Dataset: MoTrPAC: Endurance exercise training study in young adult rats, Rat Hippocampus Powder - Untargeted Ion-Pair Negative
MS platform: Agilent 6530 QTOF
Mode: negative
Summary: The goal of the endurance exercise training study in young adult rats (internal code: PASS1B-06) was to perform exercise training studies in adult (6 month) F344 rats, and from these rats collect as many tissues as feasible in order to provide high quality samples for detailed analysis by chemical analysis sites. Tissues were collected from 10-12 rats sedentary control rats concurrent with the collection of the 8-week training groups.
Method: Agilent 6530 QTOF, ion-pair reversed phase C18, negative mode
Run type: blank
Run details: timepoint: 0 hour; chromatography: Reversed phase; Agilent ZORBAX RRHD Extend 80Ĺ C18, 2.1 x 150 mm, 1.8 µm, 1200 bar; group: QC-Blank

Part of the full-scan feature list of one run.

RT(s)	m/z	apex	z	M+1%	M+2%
26	660.933	7.8e2	-	-	-
26	722.951	6.7e2	-	-	-
27	734.908	1.3e3	-	-	-
27	600.950	1.0e3	-	-	-
27	818.908	1.0e3	-	-	-
27	618.915	1.0e3	-	-	-
27	740.933	8.3e2	-	-	-
27	726.840	6.6e2	-	-	-
28	554.965	1.1e3	-	-	-
28	626.877	1.1e3	-	-	-
28	856.922	6.6e2	-	-	-
28	736.953	6.2e2	-	-	-
29	674.938	9.5e2	-	-	-
29	578.923	8.4e2	-	-	-
29	610.914	8.2e2	-	-	-
29	712.888	7.3e2	-	-	-
29	672.944	6.4e2	-	-	-
30	630.877	8.6e2	-	-	-
30	642.950	6.5e2	-	-	-
31	592.941	1.3e3	-	-	-
31	734.916	8.6e2	-	-	-
31	854.917	7.4e2	-	-	-
31	410.935	6.9e2	-	-	-
32	61.989	1.3e3	-	-	-
32	652.914	1.2e3	-	-	-
32	612.898	9.1e2	-	-	-
32	478.984	7.3e2	-	-	-
32	816.909	6.6e2	-	-	-
32	560.960	6.6e2	-	-	-
33	608.911	1.4e3	-	-	-
33	634.934	8.7e2	-	-	-
33	734.883	7.7e2	-	-	-
33	452.918	7.5e2	-	-	-
33	670.867	6.0e2	-	-	-
34	558.963	1.2e3	-	-	-
34	628.872	1.0e3	-	-	-
34	390.964	7.0e2	-	-	-
34	790.879	6.3e2	-	-	-
35	572.939	1.0e3	-	-	-
35	614.980	8.9e2	-	-	-
35	608.900	8.1e2	-	-	-
35	834.900	8.0e2	-	-	-
35	714.957	7.5e2	-	-	-
36	552.886	1.4e3	-	-	-
36	494.934	6.9e2	-	-	-
36	594.926	6.2e2	-	-	-
37	658.932	1.2e3	-	-	-
37	694.909	9.0e2	-	-	-
37	678.958	8.8e2	-	-	-
37	592.934	8.6e2	-	-	-
37	545.013	7.2e2	-	-	-
37	590.941	6.1e2	-	-	-
38	510.937	1.2e3	-	-	-
38	558.952	1.1e3	-	-	-
38	690.912	7.9e2	-	-	-
38	576.899	7.3e2	-	-	-
38	718.925	6.9e2	-	-	-
39	534.917	1.3e3	-	-	-
39	596.948	9.8e2	-	-	-
39	754.856	7.9e2	-	-	-
39	548.885	6.0e2	-	-	-
39	490.941	5.9e2	-	-	-
40	598.961	1.2e3	1	43	-
40	452.908	8.3e2	-	-	-
41	692.912	1.0e3	-	-	-
41	698.941	9.4e2	-	-	-
41	524.965	7.9e2	-	-	-
42	576.934	1.7e3	-	-	-
42	612.912	7.7e2	-	-	-
43	554.971	8.6e2	-	-	-
43	530.917	8.1e2	-	-	-
43	545.007	7.2e2	-	-	-
43	436.946	6.7e2	-	-	-
44	374.928	8.0e2	-	-	-
44	758.937	7.2e2	-	-	-
44	792.914	6.3e2	-	-	-
45	466.886	6.2e2	-	-	-
45	952.850	6.2e2	-	-	-
46	732.890	6.0e2	-	-	-
46	654.920	5.9e2	-	-	-
47	690.919	1.0e3	-	-	-
47	642.955	9.4e2	-	-	-
47	740.899	6.9e2	-	-	-
47	512.939	6.0e2	-	-	-
49	636.883	7.5e2	-	-	-
49	557.973	6.5e2	-	-	-
50	476.964	1.1e3	-	-	-
50	528.896	9.5e2	-	-	-
50	736.900	7.3e2	-	-	-
50	602.965	6.2e2	-	-	-
51	618.913	1.1e3	-	-	-
51	818.902	7.8e2	-	-	-
51	816.919	7.5e2	-	-	-
51	726.842	7.1e2	-	-	-
52	656.950	1.2e3	-	-	-
52	536.916	9.8e2	-	-	-
52	632.953	8.6e2	-	-	-
52	554.885	8.4e2	-	-	-
52	550.950	7.7e2	-	-	-
52	660.918	7.4e2	-	-	-
52	722.952	6.9e2	-	-	-
53	528.906	6.0e2	-	-	-
54	614.924	1.0e3	-	-	-
54	612.901	8.2e2	-	-	-
54	708.877	7.5e2	-	-	-
54	676.932	7.0e2	-	-	-
54	672.942	6.4e2	-	-	-
54	876.882	5.9e2	-	-	-
55	574.946	1.6e3	-	-	-
55	638.962	1.2e3	-	-	-
55	510.937	1.2e3	-	-	-
55	634.929	1.0e3	-	-	-
55	652.923	7.4e2	-	-	-
55	830.846	6.0e2	-	-	-
56	734.906	1.0e3	-	-	-
57	610.910	1.1e3	-	-	-
57	596.959	9.6e2	-	-	-
57	340.994	8.2e2	-	-	-
57	652.881	7.4e2	-	-	-
57	594.934	6.9e2	-	-	-
58	756.944	8.7e2	-	-	-
58	1038.931	8.5e2	-	-	-
58	560.941	6.3e2	-	-	-
61	722.949	1.6e3	-	-	-
63	887.970	1.3e3	-	-	-
64	719.008	1.6e3	-	-	-
65	563.987	1.6e3	-	-	-
65	1051.947	1.6e3	-	-	-
66	904.941	1.6e3	-	-	-
66	398.981	1.6e3	-	-	-
66	778.980	1.5e3	-	-	-
66	788.949	1.3e3	-	-	-
67	846.956	1.7e3	-	-	-
67	782.930	1.5e3	-	-	-
67	538.934	1.3e3	-	-	-
68	682.951	1.6e3	-	-	-
68	538.998	1.5e3	-	-	-
68	524.968	1.3e3	-	-	-
68	600.955	1.2e3	-	-	-
69	574.946	1.3e3	-	-	-
69	456.995	1.3e3	-	-	-
69	724.942	1.2e3	-	-	-
69	510.936	1.2e3	-	-	-
70	518.954	1.5e3	-	-	-
70	474.968	1.3e3	-	-	-
70	540.970	1.3e3	-	-	-
70	234.977	1.2e3	-	-	-
70	700.925	1.0e3	-	-	-
70	434.951	1.0e3	-	-	-
71	592.941	1.2e3	-	-	-
71	534.918	1.0e3	-	-	-
72	550.888	8.9e2	-	-	-
74	552.885	1.1e3	-	-	-
79	1079.935	6.3e2	1	66	-
82	159.939	1.1e3	-	-	-
83	592.937	1.1e3	-	-	-
84	578.931	8.5e2	-	-	-
84	612.907	7.7e2	-	-	-
85	518.953	1.5e3	-	-	-
85	600.958	1.4e3	-	-	-
85	132.924	1.1e3	-	-	-
85	398.980	1.0e3	-	-	-
85	399.323	9.7e2	-	-	-
85	115.921	7.8e2	-	-	-
85	372.170	6.4e2	-	-	-
86	61.989	1.2e3	-	-	-
86	618.921	1.2e3	-	-	-
86	552.889	1.0e3	-	-	-
86	214.181	1.0e3	-	-	-
86	660.936	8.6e2	-	-	-
86	546.989	7.6e2	-	-	-
86	686.975	7.2e2	-	-	-
86	628.877	6.4e2	-	-	-
87	576.944	1.5e3	-	-	-
87	492.947	1.3e3	-	-	-
87	540.971	1.3e3	-	-	-
87	704.977	8.7e2	-	-	-
87	496.929	7.4e2	-	-	-
87	856.936	6.6e2	-	-	-
87	966.000	6.4e2	-	-	-
87	898.929	6.1e2	-	-	-
87	690.911	5.9e2	-	-	-
87	582.982	5.9e2	-	-	-
88	59.015	1.6e3	-	-	-
88	780.951	8.4e2	-	-	-
88	676.941	8.1e2	-	-	-
88	468.885	6.1e2	-	-	-
89	574.956	1.5e3	-	-	-
89	564.980	9.8e2	-	-	-
89	796.952	6.8e2	-	-	-
89	609.014	6.7e2	-	-	-
90	734.908	1.4e3	-	-	-
90	398.983	1.3e3	-	-	-
90	602.966	9.8e2	-	-	-
90	776.906	9.2e2	-	-	-
90	784.912	7.9e2	-	-	-
90	450.921	7.0e2	-	-	-
90	742.923	6.9e2	-	-	-
90	524.976	6.2e2	-	-	-
90	750.925	6.0e2	-	-	-
91	440.968	1.2e3	-	-	-
91	622.924	9.3e2	-	-	-
91	786.976	8.0e2	-	-	-
91	880.936	6.4e2	-	-	-
92	532.924	9.6e2	-	-	-
92	814.929	7.8e2	-	-	-
93	628.989	8.5e2	-	-	-
93	804.942	8.3e2	-	-	-
93	712.889	7.2e2	-	-	-
93	394.964	7.0e2	-	-	-
94	762.959	1.1e3	-	-	-
94	740.939	9.6e2	-	-	-
94	450.913	8.3e2	-	-	-
94	1062.020	7.7e2	-	-	-
94	484.970	7.4e2	-	-	-
94	659.947	7.2e2	-	-	-
95	552.885	1.5e3	-	-	-
95	634.884	1.5e3	-	-	-
95	518.951	1.4e3	-	-	-
95	790.880	1.3e3	-	-	-
95	678.961	9.8e2	-	-	-
95	387.027	9.2e2	-	-	-
95	612.895	9.1e2	-	-	-
96	632.950	1.4e3	-	-	-
96	794.867	1.1e3	-	-	-
96	718.915	8.3e2	-	-	-
96	778.923	7.4e2	-	-	-
96	800.885	7.4e2	-	-	-
96	593.940	6.9e2	-	-	-
97	566.970	1.0e3	-	-	-
97	217.855	9.8e2	-	-	-
97	536.905	8.5e2	-	-	-
97	820.880	8.0e2	-	-	-
97	560.951	7.2e2	-	-	-
97	606.973	6.3e2	-	-	-
98	710.889	1.2e3	-	-	-
98	572.944	1.0e3	-	-	-
98	682.952	9.0e2	-	-	-
98	532.975	6.1e2	-	-	-
99	782.922	8.9e2	-	-	-
99	620.924	8.4e2	-	-	-
99	542.950	8.0e2	-	-	-
99	502.992	7.7e2	-	-	-
99	642.957	7.6e2	-	-	-
99	546.863	6.4e2	-	-	-
100	610.904	1.6e3	-	-	-
100	540.976	1.2e3	-	-	-
100	1039.930	6.6e2	-	-	-
101	628.868	1.2e3	-	-	-
101	630.867	1.1e3	-	-	-
101	452.919	1.0e3	-	-	-
101	878.887	9.2e2	-	-	-
101	530.908	7.0e2	-	-	-
102	552.890	1.6e3	-	-	-
102	536.912	9.6e2	-	-	-
102	752.901	8.8e2	-	-	-
102	599.959	8.5e2	-	-	-
102	726.841	7.1e2	-	-	-
103	652.922	1.6e3	-	-	-
103	600.959	1.3e3	-	-	-
103	340.995	1.1e3	-	-	-
103	527.009	5.9e2	-	-	-
104	722.954	9.6e2	-	-	-
104	464.982	7.7e2	-	-	-
105	756.946	1.6e3	-	-	-
105	522.970	1.5e3	-	-	-
105	632.885	1.2e3	-	-	-
105	492.957	1.2e3	-	-	-
105	708.878	1.2e3	-	-	-
105	700.922	1.1e3	-	-	-
105	736.882	9.0e2	-	-	-
105	764.956	8.3e2	-	-	-
105	724.944	6.7e2	-	-	-
105	472.865	6.4e2	-	-	-
106	704.976	1.2e3	-	-	-
106	832.928	8.3e2	-	-	-
106	617.916	8.3e2	-	-	-
106	540.925	7.8e2	-	-	-
107	117.929	1.7e3	-	-	-
107	738.958	1.3e3	-	-	-
107	528.904	1.0e3	-	-	-
107	568.925	9.3e2	-	-	-
107	660.935	7.8e2	-	-	-
108	604.973	9.0e2	-	-	-
108	316.979	8.6e2	-	-	-
108	836.881	7.4e2	-	-	-
108	334.976	7.2e2	-	-	-
108	1016.906	6.6e2	-	-	-
108	906.814	5.9e2	-	-	-
109	434.950	1.6e3	-	-	-
109	640.962	1.6e3	-	-	-
109	464.016	1.2e3	-	-	-
109	620.935	8.4e2	-	-	-
109	874.917	7.8e2	-	-	-
109	581.990	7.5e2	-	-	-
109	898.899	7.2e2	-	-	-
109	619.916	6.0e2	-	-	-
110	844.964	1.2e3	-	-	-
110	494.934	1.1e3	-	-	-
111	676.935	1.3e3	-	-	-
111	440.967	1.0e3	-	-	-
111	468.886	8.4e2	-	-	-
111	638.874	8.1e2	-	-	-
111	511.016	7.9e2	-	-	-
112	698.937	1.7e3	-	-	-
112	734.918	1.6e3	-	-	-
112	600.954	1.4e3	-	-	-
112	796.882	1.2e3	-	-	-
112	856.923	1.1e3	-	-	-
112	554.878	1.0e3	-	-	-
112	878.883	9.1e2	-	-	-
112	394.960	7.9e2	-	-	-
112	560.966	7.6e2	-	-	-
112	570.843	7.2e2	-	-	-
112	826.989	7.1e2	-	-	-
112	663.989	6.4e2	-	-	-
113	814.939	1.3e3	-	-	-
113	532.980	1.3e3	-	-	-
113	551.029	6.5e2	-	-	-
114	816.911	1.1e3	-	-	-
114	754.845	8.5e2	-	-	-
114	554.971	8.5e2	-	-	-
114	750.815	7.4e2	-	-	-
115	940.909	7.8e2	-	-	-
115	718.971	7.5e2	-	-	-
115	754.933	7.5e2	-	-	-
115	950.875	6.1e2	-	-	-
116	838.948	1.4e3	-	-	-
116	722.966	1.3e3	-	-	-
116	682.956	1.2e3	-	-	-
116	514.953	8.6e2	-	-	-
116	660.927	8.2e2	-	-	-
116	775.911	7.9e2	-	-	-
117	481.987	1.3e3	-	-	-
117	578.935	1.2e3	-	-	-
117	612.903	1.2e3	-	-	-
117	896.852	9.5e2	-	-	-
117	699.923	7.8e2	-	-	-
117	932.908	7.7e2	-	-	-
117	850.901	6.8e2	-	-	-
117	728.982	6.0e2	-	-	-
118	622.975	1.5e3	-	-	-
118	628.872	1.5e3	-	-	-
118	618.917	1.2e3	-	-	-
118	712.877	1.2e3	-	-	-
118	758.945	9.1e2	-	-	-
118	728.847	9.0e2	-	-	-
118	804.964	7.8e2	-	-	-
118	793.868	6.7e2	-	-	-
118	686.972	6.6e2	-	-	-
119	716.949	1.3e3	1	40	-
119	790.877	1.2e3	-	-	-
119	217.854	1.1e3	-	-	-
119	792.897	1.0e3	-	-	-
119	622.927	1.0e3	-	-	-
119	858.912	1.0e3	-	-	-
119	528.899	9.3e2	-	-	-
119	456.931	9.2e2	-	-	-
119	387.025	8.7e2	-	-	-
119	742.901	8.1e2	-	-	-
119	786.979	7.2e2	-	-	-
119	760.860	7.1e2	-	-	-
119	938.903	6.8e2	-	-	-
119	916.915	6.7e2	-	-	-
120	669.004	1.4e3	-	-	-
120	642.952	1.1e3	-	-	-
120	708.885	1.0e3	-	-	-
120	469.030	9.6e2	-	-	-
120	672.935	9.6e2	-	-	-
120	794.887	8.6e2	-	-	-
120	894.892	6.8e2	-	-	-
120	710.993	6.1e2	-	-	-
121	820.961	1.2e3	-	-	-
121	1035.935	1.2e3	-	-	-
121	1080.937	1.1e3	-	-	-
121	796.889	1.1e3	-	-	-
121	812.863	9.6e2	-	-	-
121	860.921	8.3e2	-	-	-
121	368.920	8.0e2	-	-	-
121	974.917	6.9e2	-	-	-
121	511.946	6.8e2	-	-	-
122	550.888	1.6e3	-	-	-
122	721.973	9.8e2	-	-	-
122	733.937	8.8e2	-	-	-
122	726.845	8.7e2	-	-	-
122	434.946	8.6e2	-	-	-
122	684.967	8.5e2	-	-	-
122	563.990	7.4e2	-	-	-
123	878.950	1.1e3	-	-	-
123	709.019	1.1e3	-	-	-
123	874.927	8.6e2	-	-	-
123	672.834	7.6e2	-	-	-
123	766.902	6.8e2	-	-	-
123	832.835	6.6e2	-	-	-
123	590.931	6.3e2	-	-	-
124	596.945	1.1e3	-	-	-
124	880.949	1.1e3	-	-	-
124	642.966	1.0e3	-	-	-
124	730.839	9.7e2	-	-	-
124	842.942	7.5e2	-	-	-
